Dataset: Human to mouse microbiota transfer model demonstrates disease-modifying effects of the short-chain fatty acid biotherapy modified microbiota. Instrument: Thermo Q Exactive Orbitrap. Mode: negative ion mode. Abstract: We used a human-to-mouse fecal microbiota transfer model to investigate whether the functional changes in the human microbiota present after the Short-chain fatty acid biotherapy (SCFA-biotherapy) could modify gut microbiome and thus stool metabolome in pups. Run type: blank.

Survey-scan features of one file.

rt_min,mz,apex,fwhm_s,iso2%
10.46,398.3610,4.7e4,12,-
10.46,633.2967,4.7e4,13,-
10.46,524.8681,4.5e4,4,-
10.48,719.2611,7.3e4,17,-
10.48,151.0399,5.1e4,51,-
10.48,128.0716,4.6e4,193,-
10.48,646.7812,4.4e4,7,-
10.51,136.1010,1.4e5,14,-
10.51,560.9614,5.5e4,16,-
10.51,712.7440,4.2e4,5,-
10.51,493.8675,4.0e4,12,-
10.51,427.9315,3.6e4,6,-
10.51,787.8072,3.6e4,4,-
10.52,177.0977,1.4e5,14,-
10.52,136.1071,5.8e4,9,-
10.52,447.9286,5.0e4,15,-
10.52,140.0352,4.0e4,33,-
10.54,494.9893,6.1e4,11,-
10.54,830.7252,5.5e4,24,-
10.54,297.1980,4.9e4,11,-
10.56,818.7990,4.6e4,17,-
10.56,745.8216,4.2e4,18,-
10.57,600.9520,4.5e4,10,-
10.57,279.2169,4.3e4,8,-
10.59,106.0409,1.4e5,5,-
10.59,187.0974,1.0e5,45,-
10.59,314.1246,7.0e4,51,-
10.59,490.3057,3.8e4,12,-
10.59,765.8213,3.6e4,16,-
10.60,761.4761,6.7e4,23,-
10.60,716.7508,5.3e4,7,-
10.60,772.7416,5.0e4,17,-
10.60,752.0752,4.4e4,10,-
10.62,822.7331,6.4e4,9,-
10.62,135.0451,4.9e4,9,-
10.62,91.6383,4.4e4,7,-
10.62,173.0817,4.1e4,27,-
10.62,114.9015,4.0e4,18,-
10.62,352.8938,3.8e4,7,-
10.62,365.3748,3.7e4,12,-
10.62,267.2331,3.6e4,16,-
10.63,205.1597,5.1e4,21,-
10.63,1089.6311,4.2e4,6,-
10.63,392.8551,4.2e4,13,-
10.63,333.8845,4.1e4,10,-
10.65,100.9783,1.4e5,24,-
10.65,122.9570,5.7e4,7,-
10.65,540.8137,5.3e4,17,-
10.65,666.7796,5.1e4,8,-
10.65,655.2868,5.0e4,7,-
10.65,85.9994,4.2e4,53,-
10.66,100.9723,1.4e5,7,-
10.66,418.8628,6.8e4,34,-
10.66,144.9538,5.8e4,14,-
10.66,122.9826,5.8e4,15,-
10.66,893.7698,5.4e4,15,-
10.66,534.8232,5.4e4,31,-
10.66,683.8164,5.1e4,9,-
10.66,188.9671,4.4e4,16,-
10.66,347.8631,4.3e4,36,-
10.66,702.7891,4.3e4,7,-
10.66,292.9118,4.1e4,12,-
10.66,966.7627,4.0e4,9,-
10.68,100.9966,1.8e5,6,-
10.68,568.8328,1.1e5,82,-
10.68,758.7547,8.8e4,81,-
10.68,420.8762,7.0e4,16,-
10.68,681.4328,6.7e4,12,-
10.68,144.9953,6.5e4,27,-
10.68,772.2438,5.4e4,26,-
10.68,91.6384,4.7e4,8,-
10.68,144.9594,4.1e4,13,-
10.68,265.1473,4.1e4,22,-
10.68,122.9768,3.9e4,9,-
10.70,825.2258,4.9e4,36,-
10.70,727.7746,4.7e4,7,-
10.70,858.0395,4.3e4,6,-
10.71,694.8082,9.5e4,30,-
10.71,580.8123,4.4e4,14,-
10.71,95.9855,4.4e4,20,-
10.71,757.7398,4.1e4,8,-
10.71,96.9849,3.7e4,50,-
10.73,526.8328,1.7e5,70,-
10.73,747.7878,6.1e4,14,-
10.73,779.7289,6.0e4,17,-
10.73,894.6943,5.8e4,14,-
10.73,187.0611,4.9e4,8,-
10.73,252.1238,4.9e4,31,-
10.73,714.8125,4.1e4,5,-
10.74,109.0406,7.0e4,36,-
10.74,481.8426,5.8e4,15,-
10.74,980.6586,5.6e4,8,-
10.74,451.8768,5.3e4,35,-
10.74,547.8269,3.8e4,37,-
10.76,765.4071,7.1e4,15,-
10.76,458.8275,4.9e4,29,-
10.76,878.2066,4.3e4,9,-
10.76,140.9721,3.7e4,5,-
10.77,715.7522,1.0e5,22,-
10.77,932.6894,5.7e4,8,-
